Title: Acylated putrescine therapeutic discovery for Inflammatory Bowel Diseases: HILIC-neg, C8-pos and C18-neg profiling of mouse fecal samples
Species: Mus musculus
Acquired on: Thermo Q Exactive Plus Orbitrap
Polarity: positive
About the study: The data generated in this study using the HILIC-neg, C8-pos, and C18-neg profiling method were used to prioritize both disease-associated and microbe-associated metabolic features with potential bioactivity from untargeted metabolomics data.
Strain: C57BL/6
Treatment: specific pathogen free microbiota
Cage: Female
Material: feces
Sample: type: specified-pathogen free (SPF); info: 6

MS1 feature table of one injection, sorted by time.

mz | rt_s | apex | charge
857.299 | 514 | 5.2e5 | -
673.551 | 514 | 4.4e5 | 1
705.522 | 514 | 3.0e5 | 2
793.591 | 514 | 1.3e6 | -
647.232 | 514 | 1.1e6 | 2
636.477 | 514 | 8.7e5 | -
646.982 | 514 | 7.7e5 | -
856.965 | 514 | 7.3e5 | 1
794.260 | 514 | 4.9e5 | -
594.509 | 514 | 4.2e5 | -
589.448 | 514 | 3.7e5 | -
778.551 | 515 | 3.4e5 | -
577.519 | 515 | 1.8e6 | -
634.532 | 515 | 1.6e6 | 1
778.582 | 515 | 1.4e6 | 3
317.269 | 515 | 6.3e5 | 1
725.497 | 515 | 5.0e5 | -
695.013 | 515 | 4.8e5 | 2
779.919 | 515 | 3.3e5 | -
596.543 | 515 | 3.0e5 | 1
588.696 | 515 | 1.4e6 | 1
842.290 | 515 | 7.9e5 | 1
683.756 | 515 | 6.4e5 | -
584.562 | 515 | 5.5e5 | 1
771.518 | 515 | 3.9e5 | -
718.583 | 515 | 3.1e5 | -
695.264 | 515 | 3.1e5 | -
689.613 | 515 | 2.9e5 | -
588.446 | 516 | 1.2e6 | 2
625.470 | 516 | 7.6e5 | -
635.975 | 516 | 7.3e5 | 1
636.727 | 516 | 6.0e5 | -
746.570 | 516 | 9.9e5 | 1
694.762 | 516 | 4.4e5 | -
842.624 | 516 | 5.9e5 | -
684.257 | 516 | 3.0e5 | -
636.226 | 517 | 1.1e6 | 1
827.614 | 517 | 8.3e5 | 1
779.587 | 517 | 8.2e5 | -
841.955 | 517 | 6.1e5 | 1
589.197 | 517 | 5.9e5 | -
537.536 | 517 | 5.3e5 | 1
683.504 | 517 | 4.6e5 | 2
851.563 | 517 | 3.6e5 | 1
532.473 | 517 | 5.1e5 | 1
582.546 | 517 | 3.1e5 | -
568.566 | 517 | 4.1e5 | 1
890.988 | 517 | 3.8e5 | 1
624.969 | 518 | 7.9e5 | -
692.523 | 518 | 6.4e5 | 1
625.219 | 518 | 9.8e5 | 2
747.539 | 518 | 9.3e5 | 1
827.949 | 518 | 7.2e5 | -
565.519 | 518 | 6.7e5 | -
827.280 | 518 | 5.8e5 | 1
742.583 | 518 | 5.0e5 | 1
604.527 | 518 | 3.6e5 | 1
534.452 | 518 | 6.6e5 | 1
408.309 | 518 | 4.6e5 | -
891.323 | 518 | 3.3e5 | -
765.549 | 519 | 1.1e6 | -
672.750 | 519 | 7.1e5 | 2
760.595 | 519 | 6.3e5 | 1
812.604 | 519 | 6.3e5 | 1
613.962 | 519 | 8.0e5 | 2
519.439 | 519 | 3.1e5 | 1
409.383 | 519 | 6.9e5 | 1
754.634 | 519 | 4.8e5 | 1
742.539 | 519 | 4.7e5 | -
876.313 | 519 | 3.9e5 | -
584.475 | 519 | 3.1e5 | -
578.515 | 520 | 1.7e6 | 1
592.530 | 520 | 5.4e5 | 1
583.471 | 520 | 6.4e5 | -
672.499 | 520 | 5.7e5 | 2
712.609 | 520 | 1.5e6 | 1
806.567 | 520 | 1.4e6 | 1
662.593 | 520 | 9.8e5 | 1
812.939 | 520 | 9.0e5 | -
543.477 | 520 | 5.3e5 | 1
720.529 | 520 | 4.2e5 | -
719.523 | 520 | 3.4e5 | -
875.978 | 520 | 3.3e5 | 1
720.279 | 520 | 3.3e5 | -
733.539 | 520 | 3.0e5 | -
661.743 | 521 | 9.2e5 | 2
736.576 | 521 | 8.0e5 | 1
650.987 | 521 | 7.6e5 | -
787.595 | 521 | 6.4e5 | 1
798.932 | 521 | 5.9e5 | -
339.289 | 521 | 4.7e5 | 1
614.715 | 521 | 3.7e5 | -
813.273 | 521 | 8.0e5 | -
861.972 | 521 | 4.2e5 | -
603.206 | 521 | 1.4e6 | -
808.585 | 521 | 1.4e6 | 1
779.561 | 521 | 6.6e5 | 1
812.621 | 521 | 6.2e5 | 1
756.551 | 521 | 5.4e5 | -
850.581 | 521 | 5.4e5 | 1
